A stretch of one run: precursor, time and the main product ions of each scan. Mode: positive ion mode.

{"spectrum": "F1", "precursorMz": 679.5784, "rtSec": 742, "mz": [163.104,190.124,226.955,266.185,419.263,474.942,509.336,564.317,588.963,613.350,651.429,659.766,663.441,664.443,676.758,677.405,677.488,679.577], "intensity": [0.05,0.05,0.07,0.06,0.05,0.06,0.05,0.05,0.05,0.08,0.06,0.06,0.06,0.09,0.05,0.07,0.10,1.00]}

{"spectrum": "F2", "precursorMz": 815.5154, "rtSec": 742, "mz": [399.270,495.290,556.219,567.390,689.693,751.535,751.754,752.527,752.622,794.534,803.953,811.476,812.442,812.862,813.471,813.534,813.870,815.511], "intensity": [0.10,0.10,0.14,0.09,0.10,0.34,0.10,0.11,0.09,0.12,0.09,0.18,0.11,0.21,0.13,0.10,0.18,1.00]}

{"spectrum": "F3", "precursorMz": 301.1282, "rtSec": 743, "mz": [165.011,173.089,184.892,216.096,220.947,283.168,299.075,299.118,299.184,299.220,299.318,301.124], "intensity": [0.07,0.07,0.07,0.07,0.07,0.07,0.10,0.11,0.07,0.08,0.05,1.00]}

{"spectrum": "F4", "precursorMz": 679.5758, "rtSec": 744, "mz": [173.074,226.956,254.983,381.206,394.406,459.299,460.298,489.285,608.401,613.350,613.406,614.337,633.387,637.419,645.400,663.700,677.473,679.577], "intensity": [0.06,0.12,0.06,0.07,0.06,0.08,0.07,0.08,0.06,0.08,0.06,0.09,0.06,0.13,0.07,0.07,0.12,1.00]}

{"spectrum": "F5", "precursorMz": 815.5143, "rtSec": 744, "mz": [141.116,179.064,229.149,379.929,423.173,498.308,508.893,540.237,591.485,751.530,811.463,811.696,811.771,812.469,813.482,813.547,813.879,815.513], "intensity": [0.10,0.10,0.10,0.10,0.10,0.13,0.12,0.12,0.11,0.38,0.16,0.13,0.12,0.24,0.12,0.15,0.25,1.00]}

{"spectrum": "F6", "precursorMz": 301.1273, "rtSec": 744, "mz": [162.995,184.887,188.996,236.963,241.099,272.151,299.116,299.169,299.234,301.127], "intensity": [0.07,0.07,0.09,0.07,0.07,0.08,0.07,0.05,0.13,1.00]}

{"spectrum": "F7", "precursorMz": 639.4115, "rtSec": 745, "mz": [119.082,123.098,130.161,136.112,223.243,300.962,362.934,379.190,395.183,437.182,569.308,586.369,622.443,627.192,636.419,637.410,637.529,639.408], "intensity": [0.04,0.04,0.04,0.07,0.05,0.04,0.10,0.09,0.10,0.06,0.06,0.04,0.04,0.04,0.05,0.33,0.06,1.00]}

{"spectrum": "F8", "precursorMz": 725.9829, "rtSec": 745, "mz": [135.001,226.949,252.878,384.240,456.846,498.099,541.849,588.524,590.527,627.406,657.362,660.408,685.440,687.443,688.984,709.477,711.748,723.532], "intensity": [0.23,0.57,0.24,0.25,0.25,0.23,0.29,0.30,0.28,0.25,0.39,0.26,1.00,0.51,0.24,0.24,0.24,0.27]}

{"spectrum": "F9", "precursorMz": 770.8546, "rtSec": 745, "mz": [122.095,142.939,158.964,226.951,312.197,362.923,401.920,430.917,498.903,566.889,567.888,634.886,639.378,702.880,726.253,767.585,767.715,770.850], "intensity": [0.15,0.15,0.36,1.00,0.15,0.35,0.15,0.42,0.33,0.27,0.17,0.18,0.15,0.17,0.17,0.15,0.18,0.15]}

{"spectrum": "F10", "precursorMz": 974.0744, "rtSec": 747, "mz": [217.094,226.949,362.924,376.742,430.916,466.533,467.538,468.546,522.598,523.598,532.341,566.891,702.858,741.910,837.474,838.844,839.482,906.833], "intensity": [0.08,0.27,0.09,0.05,0.15,1.00,0.41,0.10,0.22,0.08,0.05,0.07,0.09,0.04,0.07,0.10,0.08,0.05]}

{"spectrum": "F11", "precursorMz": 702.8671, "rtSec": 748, "mz": [143.073,158.965,226.951,362.925,395.189,430.913,498.899,566.898,567.889,598.858,632.429,637.410,638.413,662.449,664.454,689.461,699.441,700.760], "intensity": [0.12,0.33,1.00,0.30,0.18,0.77,0.28,0.24,0.21,0.14,0.15,0.18,0.16,0.12,0.25,0.12,0.17,0.15]}

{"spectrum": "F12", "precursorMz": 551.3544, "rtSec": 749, "mz": [119.088,142.058,197.965,226.949,407.790,455.247,464.489,481.259,482.275,492.547,503.248,508.545,509.547,510.552,549.357,549.430,549.547,551.357], "intensity": [0.05,0.05,0.05,0.06,0.05,0.05,0.05,0.10,0.05,0.09,0.06,1.00,0.36,0.07,0.07,0.05,0.06,0.38]}

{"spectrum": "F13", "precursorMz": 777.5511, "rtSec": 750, "mz": [313.275,362.915,410.750,466.531,497.310,521.309,562.373,642.446,646.422,707.468,725.229,739.453,762.244,762.749,763.023,774.877,775.884,777.553], "intensity": [0.14,0.12,0.10,0.09,0.24,0.17,0.09,0.09,0.11,0.13,0.11,0.12,0.09,0.10,0.10,0.24,0.15,1.00]}

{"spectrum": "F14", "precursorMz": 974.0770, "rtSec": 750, "mz": [226.951,256.955,362.924,430.919,466.534,467.536,468.543,522.599,523.599,566.902,608.399,634.864,702.863,770.849,837.471,838.840,839.858,840.485], "intensity": [0.39,0.05,0.13,0.14,1.00,0.45,0.16,0.37,0.13,0.10,0.06,0.08,0.14,0.07,0.07,0.10,0.06,0.07]}

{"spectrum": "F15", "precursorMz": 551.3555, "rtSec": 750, "mz": [166.113,186.082,199.092,226.263,226.955,264.275,283.192,284.300,369.259,399.227,481.265,508.545,509.550,510.556,548.537,548.589,549.592,551.352], "intensity": [0.06,0.06,0.06,0.06,0.06,0.07,0.06,0.09,0.07,0.06,0.31,1.00,0.24,0.07,0.08,0.09,0.06,0.63]}

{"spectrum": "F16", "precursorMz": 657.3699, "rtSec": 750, "mz": [136.116,172.062,180.034,226.948,232.982,289.012,333.951,383.078,394.217,494.561,588.485,588.533,589.537,592.806,593.227,620.506,655.386,657.366], "intensity": [0.10,0.13,0.11,0.16,0.10,0.09,0.10,0.09,0.09,0.10,0.09,0.33,0.13,0.10,0.09,0.09,0.12,1.00]}

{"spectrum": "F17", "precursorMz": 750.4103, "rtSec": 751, "mz": [226.954,319.875,584.059,614.513,683.434,684.448,709.382,709.505,710.390,711.387,712.385,713.394,714.968,736.465,746.851,747.447,747.850,750.406], "intensity": [0.06,0.04,0.04,0.04,0.04,0.03,1.00,0.04,0.42,0.68,0.15,0.04,0.04,0.03,0.11,0.04,0.05,0.10]}

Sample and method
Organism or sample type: Cyanobacteria
Acquired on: maXis
Preparation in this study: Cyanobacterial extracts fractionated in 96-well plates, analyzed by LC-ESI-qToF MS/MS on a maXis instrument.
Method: LC-ESI-qToF MS/MS, maXis
Study: Cyanobacteria
